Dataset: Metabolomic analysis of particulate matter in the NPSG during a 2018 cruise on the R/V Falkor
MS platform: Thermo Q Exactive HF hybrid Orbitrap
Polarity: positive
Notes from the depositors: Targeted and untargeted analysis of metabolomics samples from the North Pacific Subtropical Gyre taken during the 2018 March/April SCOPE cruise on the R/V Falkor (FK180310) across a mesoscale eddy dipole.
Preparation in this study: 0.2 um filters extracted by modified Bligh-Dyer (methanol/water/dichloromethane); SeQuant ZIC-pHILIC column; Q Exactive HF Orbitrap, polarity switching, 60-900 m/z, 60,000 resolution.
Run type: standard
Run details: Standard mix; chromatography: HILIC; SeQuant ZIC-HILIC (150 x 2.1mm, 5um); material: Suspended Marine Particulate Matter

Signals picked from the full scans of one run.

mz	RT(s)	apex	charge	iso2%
84.064	865	5.1e4	-	-
282.969	866	4.3e4	-	-
126.103	866	3.5e4	-	-
241.943	867	5.3e4	-	-
95.050	868	1.0e5	-	-
83.050	868	4.4e4	-	-
152.107	868	3.4e4	-	-
139.123	869	2.0e5	-	-
104.082	869	7.1e4	-	-
253.016	869	4.6e4	-	-
128.082	869	4.1e4	-	-
290.269	869	3.6e4	-	-
231.123	870	3.9e4	-	-
104.107	872	5.7e4	-	-
352.196	872	3.7e4	-	-
114.055	873	3.5e4	-	-
364.233	874	5.2e4	-	-
117.102	874	3.5e4	-	-
83.039	875	3.9e4	-	-
383.399	875	3.7e4	-	-
142.048	875	3.6e4	-	-
87.092	876	1.6e5	-	-
143.107	876	4.4e4	-	-
143.067	877	4.4e4	-	-
224.037	877	4.2e4	-	-
425.044	877	3.9e4	-	-
84.064	878	5.1e4	-	-
95.546	878	4.7e4	-	-
126.035	878	4.2e4	-	-
253.965	878	4.0e4	-	-
184.181	878	3.8e4	-	-
226.021	879	1.3e5	-	-
143.011	879	6.0e4	-	-
122.547	879	4.3e4	-	-
136.076	879	3.5e4	-	-
199.006	880	7.7e4	-	-
138.027	880	4.9e4	-	-
437.997	880	3.7e4	-	-
278.212	880	3.5e4	-	-
269.010	881	2.5e5	-	-
232.984	881	5.2e4	-	-
165.064	881	4.9e4	-	-
199.169	881	4.2e4	-	-
153.074	881	3.6e4	-	-
329.964	881	3.3e4	-	-
240.022	882	2.1e5	-	-
185.026	882	5.7e4	-	-
234.185	882	5.5e4	-	-
96.056	882	5.3e4	-	-
98.097	882	5.0e4	-	-
167.123	882	4.5e4	-	-
157.122	882	3.6e4	-	-
151.097	882	3.6e4	-	-
184.029	883	9.1e4	-	-
163.033	884	3.9e4	-	-
64.016	884	3.4e4	-	-
220.118	885	3.5e4	-	-
98.978	886	5.6e4	-	-
83.039	886	4.0e4	-	-
290.269	886	3.7e4	-	-
107.050	886	3.5e4	-	-
227.018	887	1.6e5	-	-
324.202	887	5.8e4	-	-
350.217	887	5.5e4	-	-
220.647	887	4.9e4	-	-
172.133	887	4.7e4	-	-
169.134	887	4.4e4	-	-
294.191	887	3.5e4	-	-
302.196	887	3.4e4	-	-
126.103	887	3.4e4	-	-
141.005	888	1.6e5	-	-
122.968	888	3.9e4	-	-
225.148	888	3.6e4	-	-
114.956	889	1.6e5	-	-
159.016	889	1.4e5	-	-
72.045	889	3.4e4	-	-
151.087	890	4.5e4	-	-
244.191	890	3.6e4	-	-
256.030	891	4.2e4	-	-
112.087	891	3.9e4	-	-
287.149	891	3.5e4	-	-
212.938	891	3.3e4	-	-
152.082	892	4.9e4	-	-
165.127	892	3.5e4	-	-
173.992	894	1.1e5	-	-
156.102	895	5.1e4	-	-
192.954	895	3.4e4	-	-
132.966	896	1.0e5	-	-
217.006	896	4.8e4	-	-
209.154	896	4.2e4	-	-
279.046	896	4.1e4	-	-
202.180	896	3.7e4	-	-
397.972	896	3.7e4	-	-
142.002	897	1.7e5	-	-
95.050	897	9.7e4	-	-
367.094	897	5.1e4	-	-
320.170	897	4.1e4	-	-
113.096	897	4.1e4	-	-
195.088	897	5.2e4	-	-
73.077	897	4.1e4	-	-
